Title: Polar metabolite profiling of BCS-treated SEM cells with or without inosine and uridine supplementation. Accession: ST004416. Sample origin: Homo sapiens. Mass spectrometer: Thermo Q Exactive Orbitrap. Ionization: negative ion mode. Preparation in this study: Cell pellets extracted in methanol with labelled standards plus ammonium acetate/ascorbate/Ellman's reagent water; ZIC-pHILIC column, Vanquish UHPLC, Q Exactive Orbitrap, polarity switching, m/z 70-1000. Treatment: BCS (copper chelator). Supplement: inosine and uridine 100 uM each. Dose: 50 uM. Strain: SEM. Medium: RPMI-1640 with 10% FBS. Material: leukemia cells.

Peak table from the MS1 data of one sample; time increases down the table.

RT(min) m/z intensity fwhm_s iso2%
11.10 399.987 5.6e4 6 -
11.12 76.970 4.5e5 376 -
11.12 200.966 3.5e5 17 -
11.12 221.944 2.8e5 15 -
11.12 290.948 2.3e5 12 -
11.12 336.057 2.3e5 32 -
11.12 88.966 1.9e5 13 -
11.12 155.036 1.7e5 19 -
11.12 320.991 1.2e5 13 -
11.12 263.004 1.1e5 25 -
11.12 407.063 1.1e5 56 -
11.12 312.943 9.6e4 13 -
11.12 143.036 7.7e4 20 -
11.12 296.026 6.4e4 15 -
11.12 150.953 6.4e4 13 -
11.12 395.083 6.3e4 21 -
11.12 175.088 6.3e4 14 -
11.12 191.038 5.7e4 11 -
11.14 87.009 7.2e5 7 -
11.14 201.041 3.3e5 19 -
11.14 282.957 1.4e5 13 -
11.14 192.962 6.9e4 13 -
11.14 557.081 4.5e4 15 -
11.16 289.001 1.1e6 19 -
11.16 210.973 9.0e5 18 -
11.16 88.991 3.1e5 9 -
11.16 245.030 2.7e5 20 -
11.16 288.004 2.7e5 19 -
11.16 510.956 2.0e5 14 -
11.16 175.034 1.6e5 57 -
11.16 274.009 1.5e5 17 -
11.16 368.994 9.2e4 12 -
11.16 137.037 8.3e4 17 -
11.16 422.997 7.8e4 32 -
11.16 95.014 7.4e4 14 -
11.16 266.023 6.3e4 15 -
11.16 402.925 6.0e4 7 -
11.16 588.935 5.7e4 11 -
11.16 437.038 5.4e4 12 -
11.16 94.030 4.4e4 8 -
11.18 99.009 8.7e5 20 -
11.18 288.950 8.3e5 20 -
11.18 391.051 2.6e5 37 -
11.18 287.953 2.1e5 20 -
11.18 198.955 1.0e5 39 -
11.18 251.077 9.1e4 20 -
11.18 384.989 8.8e4 23 -
11.18 521.020 7.2e4 9 -
11.18 405.067 5.3e4 36 -
11.18 269.014 5.3e4 12 -
11.20 203.021 3.7e5 17 -
11.20 439.054 3.2e5 17 -
11.20 270.939 3.1e5 20 -
11.20 246.062 1.3e5 11 -
11.20 366.927 1.2e5 20 -
11.20 289.949 1.1e5 21 -
11.20 278.999 1.1e5 27 -
11.20 231.051 1.0e5 17 -
11.20 88.993 8.6e4 15 -
11.20 174.964 6.1e4 39 -
11.20 134.026 4.6e4 11 -
11.20 365.975 3.9e4 6 -
11.22 281.015 3.4e5 32 -
11.22 303.036 2.5e5 27 -
11.22 349.041 5.6e4 14 -
11.22 363.094 4.8e4 7 -
11.24 235.010 1.6e5 18 -
11.24 270.992 8.4e4 24 -
11.24 320.062 7.9e4 28 -
11.24 194.942 6.2e4 9 -
11.26 408.047 1.2e6 28 -
11.26 261.073 1.2e5 12 -
11.26 208.938 1.1e5 15 -
11.26 425.094 9.2e4 38 -
11.26 438.057 8.3e4 15 -
11.26 431.027 7.5e4 13 -
11.26 247.057 7.2e4 11 -
11.26 129.094 5.9e4 42 -
11.28 217.036 7.2e5 17 -
11.28 528.992 6.9e4 8 -
11.28 373.022 5.6e4 8 -
11.28 92.027 5.4e4 19 -
11.28 479.085 5.2e4 17 -
11.28 113.001 4.7e4 11 -
11.30 293.051 6.4e5 20 -
11.30 216.910 2.4e5 15 -
11.30 509.059 9.7e4 25 -
11.30 389.985 7.8e4 31 -
11.30 322.078 7.0e4 14 -
11.30 206.031 5.6e4 9 -
11.30 130.016 5.3e4 17 -
11.32 87.009 7.1e5 11 -
11.32 390.982 2.3e5 39 -
11.32 411.047 2.2e5 24 -
11.32 231.015 2.0e5 21 -
11.32 362.084 1.7e5 17 -
11.32 494.928 8.6e4 32 -
11.32 336.327 6.9e4 26 -
11.32 154.063 5.9e4 21 -
11.34 272.041 5.8e5 14 -
11.34 513.090 3.8e5 23 -
11.34 138.972 3.3e5 14 -
11.34 142.016 3.1e5 21 -
11.34 391.020 1.9e5 15 -
11.34 493.064 1.2e5 24 -
11.34 594.926 1.1e5 12 -
11.34 175.019 1.0e5 32 -
11.34 512.094 1.0e5 18 -
11.34 218.039 7.0e4 12 -
11.34 164.036 5.5e4 19 -
11.34 365.073 5.0e4 13 -
11.36 421.007 6.6e4 11 -
11.36 87.020 5.8e4 31 -
11.36 252.915 5.4e4 21 -
11.36 383.047 5.1e4 17 -
11.36 305.986 4.8e4 19 -
11.38 186.005 7.2e5 20 -
11.38 194.928 4.5e5 26 -
11.38 392.036 4.3e5 31 -
11.38 288.987 2.0e5 27 -
11.38 302.966 1.4e5 13 -
11.38 170.995 1.0e5 31 -
11.38 493.934 9.9e4 14 -
11.38 178.016 5.4e4 23 -
11.38 510.078 5.1e4 14 -
11.38 182.060 4.9e4 8 -
11.40 463.003 5.4e5 18 -
11.40 511.075 2.1e5 27 -
11.40 78.959 1.9e5 11 -
11.40 396.970 1.7e5 13 -
11.40 505.064 1.4e5 36 -
11.40 495.080 1.3e5 44 -
11.40 294.055 8.5e4 17 -
11.40 350.042 7.1e4 12 -
11.40 423.058 6.5e4 24 -
11.40 481.064 4.8e4 8 -
11.42 252.463 3.0e5 14 -
11.42 602.913 1.1e5 19 -
11.42 365.053 1.1e5 21 -
11.42 382.965 8.6e4 57 -
11.42 96.985 5.2e4 17 -
11.42 565.050 5.1e4 11 -
11.43 390.036 8.1e5 29 -
11.43 252.960 2.0e5 17 -
11.43 449.074 1.4e5 23 -
11.43 433.062 1.1e5 56 -
11.43 351.057 1.1e5 27 -
11.43 158.926 8.5e4 17 -
11.43 145.052 7.0e4 31 -
11.43 219.176 6.0e4 18 -
11.43 416.998 5.7e4 11 -
11.43 187.009 5.7e4 9 -
11.43 99.020 5.6e4 13 -
11.43 564.953 5.6e4 13 -
11.43 156.003 3.5e4 11 -
11.45 216.015 1.2e6 18 3
11.45 365.036 1.2e6 18 3
11.45 124.018 7.7e5 15 -
11.45 442.017 4.3e5 18 -
11.45 125.026 4.1e5 20 -
11.45 375.038 2.0e5 26 -
11.45 392.903 1.7e5 18 -
11.45 364.028 1.3e5 18 -
11.45 331.031 1.2e5 24 -
11.45 537.054 1.2e5 24 -
11.45 157.088 8.5e4 36 -
11.45 294.179 6.2e4 33 -
11.45 549.053 6.0e4 24 -
11.45 287.041 5.2e4 31 -
11.45 150.021 5.1e4 23 -
11.47 251.962 1.2e6 18 -
11.47 87.009 6.8e5 13 -
11.47 402.995 6.5e5 18 -
11.47 123.010 4.2e5 23 -
11.47 111.021 1.8e5 24 -
11.47 602.898 8.3e4 9 -
11.47 95.014 7.7e4 20 -
11.47 215.020 6.8e4 33 -
11.47 435.009 6.1e4 17 -
11.47 374.042 5.9e4 20 -
11.47 323.029 5.7e4 19 -
11.47 288.975 4.7e4 15 -
11.49 112.990 4.8e5 110 -
11.49 78.959 2.1e5 12 -
11.49 372.971 2.0e5 18 -
11.49 305.063 1.5e5 18 -
11.49 212.990 1.0e5 17 -
11.49 493.947 9.8e4 8 -
11.49 191.014 5.9e4 7 -
11.49 216.020 4.8e4 7 -
11.51 492.932 6.2e5 32 -
11.51 294.993 3.7e5 21 -
11.51 244.046 2.7e5 13 -
11.51 233.031 1.4e5 32 -
11.51 526.911 1.1e5 15 -
11.51 293.997 8.9e4 24 -
11.51 262.057 8.9e4 15 -
11.51 390.048 6.8e4 27 -
11.51 533.059 6.1e4 12 -
11.51 321.001 5.6e4 30 -
